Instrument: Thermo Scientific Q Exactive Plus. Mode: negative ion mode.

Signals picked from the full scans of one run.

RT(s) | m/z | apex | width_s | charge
394 | 348.0954 | 2.1e5 | 3 | 1
394 | 331.1053 | 1.5e5 | 4 | 1
394 | 243.1241 | 1.8e5 | 3 | 1
395 | 215.0929 | 1.4e5 | 4 | 1
395 | 361.0934 | 9.8e4 | 3 | 1
396 | 449.2774 | 6.2e5 | 2 | 1
396 | 146.9662 | 2.8e5 | 28 | -
396 | 649.2944 | 2.4e5 | 3 | 1
396 | 403.2719 | 2.0e5 | 2 | 1
396 | 257.1663 | 1.3e5 | 3 | 1
396 | 263.0782 | 9.2e4 | 6 | 2
396 | 347.1142 | 8.4e4 | 2 | 1
396 | 415.1884 | 1.1e5 | 3 | 1
396 | 300.1933 | 9.6e4 | 4 | 1
397 | 247.1191 | 4.9e5 | 3 | 1
397 | 229.1561 | 1.3e5 | 5 | 1
397 | 485.2248 | 1.1e5 | 7 | 1
397 | 334.1204 | 9.2e4 | 5 | -
398 | 355.1305 | 2.8e5 | 3 | 1
398 | 377.1124 | 1.6e5 | 3 | 1
398 | 253.1087 | 9.4e4 | 3 | 1
398 | 619.2567 | 9.0e4 | 2 | -
399 | 403.2090 | 8.2e5 | 4 | 1
400 | 522.1672 | 2.7e5 | 3 | 1
401 | 250.1090 | 2.7e5 | 3 | 1
401 | 317.1036 | 1.5e5 | 3 | 1
402 | 184.0982 | 1.7e5 | 4 | -
402 | 332.1622 | 1.1e5 | 17 | -
403 | 247.1555 | 1.7e5 | 3 | 1
403 | 195.0778 | 9.8e4 | 3 | 1
404 | 439.2090 | 4.3e5 | 7 | 1
404 | 152.0719 | 1.6e5 | 9 | 1
404 | 403.1039 | 9.4e4 | 3 | 1
404 | 520.2518 | 8.6e5 | 3 | 1
404 | 331.1226 | 2.2e5 | 3 | 1
404 | 112.9857 | 6.9e5 | 4 | -
404 | 214.1089 | 8.7e4 | 12 | -
405 | 547.2973 | 9.8e4 | 5 | 1
406 | 561.2770 | 2.6e5 | 3 | 1
406 | 319.1305 | 1.0e5 | 4 | 1
406 | 209.0823 | 2.8e5 | 5 | 1
406 | 165.0559 | 2.5e5 | 3 | -
406 | 439.1476 | 1.3e5 | 4 | 1
406 | 208.0619 | 1.2e5 | 4 | -
406 | 319.0828 | 1.0e5 | 4 | 1
408 | 163.0403 | 6.9e5 | 3 | 1
408 | 217.1085 | 3.7e5 | 4 | 1
409 | 451.2930 | 4.4e5 | 3 | 1
409 | 379.2355 | 1.5e5 | 4 | 1
409 | 405.2876 | 1.3e5 | 2 | 1
409 | 259.1818 | 1.1e5 | 4 | 1
409 | 442.2311 | 9.2e4 | 3 | -
409 | 492.2568 | 2.0e5 | 3 | 1
410 | 262.0703 | 9.8e4 | 7 | 2
410 | 227.1292 | 7.3e5 | 4 | 1
410 | 219.1241 | 9.1e4 | 4 | -
411 | 403.2088 | 4.0e5 | 3 | 1
411 | 159.0664 | 3.2e5 | 4 | 1
411 | 361.1409 | 2.6e5 | 3 | 1
411 | 385.0569 | 1.8e5 | 3 | 1
411 | 243.1240 | 1.5e5 | 4 | 1
412 | 310.0725 | 7.0e5 | 3 | 1
412 | 184.0981 | 2.7e5 | 6 | 1
412 | 373.0681 | 1.3e5 | 4 | 1
412 | 327.0727 | 9.5e4 | 3 | -
412 | 304.1042 | 2.4e5 | 4 | 1
412 | 386.1574 | 1.0e5 | 3 | -
412 | 369.1672 | 9.4e4 | 3 | 1
413 | 367.1513 | 7.0e5 | 7 | 1
413 | 357.1224 | 9.8e4 | 7 | 1
414 | 384.1415 | 7.4e5 | 6 | 1
414 | 259.1454 | 5.5e5 | 7 | 1
414 | 277.1560 | 4.7e5 | 7 | 1
414 | 303.1353 | 2.6e5 | 7 | 1
414 | 136.0766 | 1.8e5 | 7 | -
414 | 389.1333 | 1.5e5 | 7 | 1
414 | 643.2987 | 1.3e5 | 5 | 1
414 | 406.1622 | 1.1e5 | 7 | 1
414 | 447.2615 | 1.9e5 | 3 | 1
415 | 374.1724 | 5.9e5 | 3 | 1
415 | 540.2565 | 4.0e5 | 3 | 1
415 | 361.1296 | 2.8e5 | 3 | 1
415 | 424.1252 | 2.1e5 | 3 | 1
415 | 313.0928 | 8.6e4 | 4 | -
415 | 437.1682 | 8.3e4 | 3 | -
416 | 166.0591 | 7.9e5 | 4 | -
416 | 312.0881 | 2.2e5 | 4 | -
416 | 375.0836 | 1.4e5 | 4 | 1
416 | 358.0936 | 1.1e5 | 4 | 1
417 | 487.2087 | 1.5e5 | 6 | 1
417 | 529.2506 | 1.1e5 | 6 | -
417 | 247.1190 | 1.1e5 | 3 | 1
417 | 318.1196 | 1.3e5 | 3 | -
418 | 261.1346 | 1.8e5 | 3 | -
418 | 534.2936 | 9.6e4 | 3 | 1
418 | 395.2076 | 8.6e4 | 3 | 1
419 | 476.2617 | 3.9e5 | 4 | 1
419 | 225.1135 | 1.7e5 | 5 | 1
419 | 195.0665 | 5.0e5 | 4 | 1
419 | 608.3141 | 1.0e5 | 4 | 1
